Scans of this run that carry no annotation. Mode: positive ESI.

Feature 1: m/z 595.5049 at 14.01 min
strong (>30%): 595.506
medium (5-30%): 142.940 281.046 307.957 331.734 449.293 505.356 592.364 593.481 593.898
weak (<5%): 101.098 523.066 531.022 546.488 550.966 571.666 586.932 593.360

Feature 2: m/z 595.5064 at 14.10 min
strong (>30%): 595.505
medium (5-30%): 101.073 464.516 579.133 593.398 593.481 593.904
weak (<5%): 142.938 162.998 200.917 268.934 280.157 310.309 416.361 425.342 592.976 593.598 593.729

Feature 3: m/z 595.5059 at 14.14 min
strong (>30%): 595.508
medium (5-30%): 593.400 593.485 593.919
weak (<5%): 254.054 284.916 310.318 327.225 395.071 435.912 441.325 467.304 509.938 554.878 560.802 591.992 592.262 593.646

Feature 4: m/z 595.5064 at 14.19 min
strong (>30%): 595.508
medium (5-30%): 117.089 120.991 158.961 163.001 235.173 293.259 430.908 593.480
weak (<5%): 85.102 108.088 115.072 156.063 308.264 395.213 525.855 545.388 546.956

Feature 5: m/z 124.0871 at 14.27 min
strong (>30%): 124.088
weak (<5%): 74.969

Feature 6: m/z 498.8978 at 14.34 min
strong (>30%): 226.953
medium (5-30%): 158.934 158.965 216.904 227.957 230.987 296.013 296.866 298.967 317.214 343.055 354.144 360.953 362.919 437.218 438.928 495.573 496.107

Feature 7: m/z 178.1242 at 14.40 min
strong (>30%): 178.122
weak (<5%): 119.049

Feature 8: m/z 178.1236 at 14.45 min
strong (>30%): 178.120
medium (5-30%): 91.054 119.047 120.082 137.107

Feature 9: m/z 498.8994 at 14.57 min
strong (>30%): 90.977 226.951
medium (5-30%): 158.964 208.948 226.921 252.871 294.929 299.020 362.923 368.109 430.928 430.991 473.924 495.573 496.566
weak (<5%): 216.929 431.069 497.278

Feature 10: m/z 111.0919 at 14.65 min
strong (>30%): 110.070 111.092
weak (<5%): 110.096 110.957 111.067

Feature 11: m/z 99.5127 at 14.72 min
strong (>30%): 88.003 97.011
medium (5-30%): 87.003 89.002 98.007
weak (<5%): 97.111

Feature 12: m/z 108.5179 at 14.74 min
strong (>30%): 86.005 87.004 95.011 96.009 97.009 105.016 106.015
medium (5-30%): 98.011 98.952 99.948

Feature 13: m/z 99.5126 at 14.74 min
strong (>30%): 88.005 97.011
medium (5-30%): 74.938 76.933 78.996 87.005 89.004 91.012 92.945 94.941 97.102 98.007
weak (<5%): 97.048

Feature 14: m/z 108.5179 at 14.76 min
strong (>30%): 86.072 87.004 96.010 97.012 98.015
medium (5-30%): 85.980 86.098 88.000 90.947 98.953

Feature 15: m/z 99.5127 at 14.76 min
strong (>30%): 97.010
medium (5-30%): 77.005 88.006 89.001 98.008
weak (<5%): 74.936 79.001 87.005 89.952

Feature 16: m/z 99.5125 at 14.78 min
strong (>30%): 88.005 97.010
medium (5-30%): 79.909 87.004 87.094 96.009 98.008
weak (<5%): 77.999 96.935 97.096 97.118

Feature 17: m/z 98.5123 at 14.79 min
strong (>30%): 87.004 96.009
medium (5-30%): 77.999 86.006 88.002 90.947 96.114 97.011
weak (<5%): 78.999 82.001 90.007 95.014 95.963

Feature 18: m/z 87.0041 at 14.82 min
strong (>30%): 86.006 87.005
medium (5-30%): 86.067

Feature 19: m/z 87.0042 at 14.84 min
strong (>30%): 86.007
medium (5-30%): 85.923 87.003

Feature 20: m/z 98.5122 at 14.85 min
strong (>30%): 87.004 96.010
medium (5-30%): 78.000 86.006 90.948 95.013 97.010
weak (<5%): 87.047 88.006 88.953

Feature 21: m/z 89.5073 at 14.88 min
strong (>30%): 87.004
medium (5-30%): 77.999 86.007
weak (<5%): 82.997 88.004

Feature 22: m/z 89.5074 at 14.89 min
strong (>30%): 87.004
medium (5-30%): 77.999 86.007
weak (<5%): 88.004

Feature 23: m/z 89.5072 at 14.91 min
strong (>30%): 87.004
medium (5-30%): 77.999 86.007
weak (<5%): 79.018

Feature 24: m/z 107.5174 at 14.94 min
strong (>30%): 77.000 86.007 87.005 93.017 95.012
medium (5-30%): 96.009 97.909 97.953 98.021 99.011 104.014

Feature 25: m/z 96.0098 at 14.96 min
strong (>30%): 87.004 96.010
medium (5-30%): 77.999 86.008 90.948
weak (<5%): 84.927 84.957 87.047 88.952 93.970 94.008

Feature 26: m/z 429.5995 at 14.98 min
strong (>30%): 86.097 106.064 130.088 160.042 163.113 183.145 198.116 236.107 294.166 313.946 323.980 334.676 336.658 370.788 392.176 414.979 420.865 423.911

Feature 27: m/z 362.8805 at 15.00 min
strong (>30%): 362.876
medium (5-30%): 88.075 110.072 160.045 161.088 232.125 249.930 251.120 256.124 290.340 307.872 322.344 322.887 325.189 335.051 361.350
weak (<5%): 247.038 337.200

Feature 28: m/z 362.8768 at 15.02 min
strong (>30%): 362.879
medium (5-30%): 86.083 110.068 152.123 160.041 167.115 190.060 193.074 241.145 277.143 286.034 293.173 307.855 323.815 356.397 357.211 357.256 357.371

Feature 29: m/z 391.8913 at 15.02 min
strong (>30%): 391.892
medium (5-30%): 136.075 147.118 160.044 161.093 165.047 181.102 254.157 287.079 295.183 322.686 355.148 358.337 360.165 361.913 380.831 389.927 390.253

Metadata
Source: Mus musculus
Acquired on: maXis
Preparation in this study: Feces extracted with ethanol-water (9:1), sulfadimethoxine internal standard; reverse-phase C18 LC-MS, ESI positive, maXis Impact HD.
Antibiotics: ampicillin, vancomycin, neomycin, metronidazole
Treatment: high-fat diet
Health: NASH, obesity, HCC, no IgA, ABX
Genotype: Iga knockout
Extract: ethanol-water (9:1)
Material: feces
Time: 11 months
Method: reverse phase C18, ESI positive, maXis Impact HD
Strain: C57Bl/6
Project: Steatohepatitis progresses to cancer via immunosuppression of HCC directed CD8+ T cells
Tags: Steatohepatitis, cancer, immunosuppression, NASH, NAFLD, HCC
